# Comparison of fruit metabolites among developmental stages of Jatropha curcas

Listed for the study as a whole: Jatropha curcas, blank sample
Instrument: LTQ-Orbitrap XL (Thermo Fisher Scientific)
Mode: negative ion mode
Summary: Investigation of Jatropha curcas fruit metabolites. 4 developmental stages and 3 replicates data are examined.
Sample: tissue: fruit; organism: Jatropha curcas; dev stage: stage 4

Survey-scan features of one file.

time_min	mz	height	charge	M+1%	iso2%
16.06	499.144	7.9e4	-	-	-
16.06	151.040	7.5e4	-	-	-
16.09	645.129	3.8e5	1	28	-
16.09	627.155	1.0e5	-	-	-
16.09	464.188	7.3e4	-	-	-
16.12	481.170	9.6e4	-	-	-
16.15	649.154	1.6e5	2	102	-
16.15	527.175	1.4e5	-	-	-
16.18	384.078	3.0e5	-	-	-
16.18	700.237	1.8e5	-	-	-
16.18	279.084	1.6e5	-	-	-
16.18	387.105	7.9e4	-	-	-
16.21	513.123	4.6e5	1	30	-
16.21	101.024	2.3e5	-	-	-
16.21	946.289	1.7e5	1	52	-
16.21	467.118	1.0e5	-	-	-
16.21	443.250	9.9e4	-	-	-
16.21	414.124	9.6e4	-	-	-
16.21	633.157	9.2e4	-	-	-
16.21	153.019	7.7e4	-	-	-
16.21	571.097	7.5e4	-	-	-
16.23	643.186	6.4e5	1	31	-
16.23	519.045	4.9e5	1	16	58
16.23	335.053	4.3e5	1	14	27
16.23	345.082	3.3e5	1	13	-
16.23	599.160	3.3e5	-	-	-
16.23	362.072	2.8e5	-	-	-
16.23	817.149	1.1e5	-	-	-
16.23	165.019	1.0e5	-	-	-
16.23	137.024	8.2e4	-	-	-
16.26	1091.291	3.0e5	1	46	24
16.26	461.165	1.5e5	-	-	-
16.26	209.009	1.3e5	-	-	-
16.29	695.238	3.3e5	1	21	-
16.29	203.056	1.3e5	-	-	-
16.32	615.123	7.2e5	1	25	67
16.32	375.129	2.7e5	-	-	-
16.32	479.116	1.1e5	-	-	-
16.32	1009.549	1.0e5	-	-	-
16.35	458.150	6.9e5	1	14	-
16.35	445.192	4.2e5	1	22	-
16.35	251.113	2.8e5	-	-	-
16.35	485.149	1.7e5	-	-	-
16.35	868.319	1.6e5	-	-	-
16.35	722.182	1.4e5	2	54	-
16.35	293.123	1.2e5	-	-	-
16.35	1225.481	1.1e5	-	-	-
16.35	418.113	1.1e5	1	24	-
16.35	575.217	1.0e5	-	-	-
16.35	463.142	9.8e4	-	-	-
16.35	529.172	9.7e4	-	-	-
16.38	627.155	2.1e5	1	25	-
16.38	519.053	9.0e4	-	-	-
16.40	331.066	1.4e5	-	-	-
16.40	962.283	1.3e5	-	-	-
16.40	613.175	1.3e5	-	-	-
16.40	593.170	9.4e4	-	-	-
16.43	1179.430	2.9e5	-	-	-
16.43	405.103	2.7e5	-	-	-
16.43	371.097	1.3e5	-	-	-
16.43	409.149	1.3e5	-	-	-
16.43	394.170	9.0e4	-	-	-
16.46	350.097	2.8e5	-	-	-
16.46	359.097	2.6e5	-	-	-
16.46	594.138	1.5e5	-	-	-
16.46	112.985	1.3e5	-	-	-
16.46	401.021	9.0e4	-	-	-
16.46	209.055	7.7e4	-	-	-
16.49	559.237	4.3e5	1	29	-
16.49	876.327	4.0e5	-	-	-
16.49	1448.787	2.4e5	-	-	-
16.49	963.499	1.1e5	-	-	-
16.49	843.396	8.8e4	-	-	-
16.52	501.129	3.8e5	-	-	-
16.52	208.063	1.4e5	-	-	-
16.52	625.233	1.4e5	-	-	-
16.52	721.175	7.6e4	-	-	-
16.55	497.128	2.1e5	1	27	-
16.55	451.123	1.2e5	-	-	-
16.55	200.986	8.7e4	-	-	-
16.58	602.207	1.8e5	-	-	-
16.58	401.108	7.7e4	-	-	-
16.61	426.014	6.4e5	1	18	59
16.61	160.040	6.1e5	-	-	-
16.61	162.056	2.9e5	-	-	-
16.61	386.108	1.3e5	-	-	-
16.61	242.022	1.3e5	-	-	-
16.61	405.139	9.8e4	-	-	-
16.64	411.126	1.8e5	-	-	-
16.64	1036.371	1.4e5	1	47	-
16.64	957.082	1.4e5	1	47	-
16.64	482.022	1.4e5	2	34	-
16.64	1306.730	9.7e4	-	-	-
16.64	784.148	9.0e4	-	-	-
16.64	876.238	8.6e4	-	-	-
16.67	491.027	2.1e5	2	44	-
16.67	361.077	2.1e5	-	-	-
16.70	191.056	6.2e5	-	-	-
16.70	179.035	5.1e5	1	9	-
16.70	707.181	4.6e5	-	-	-
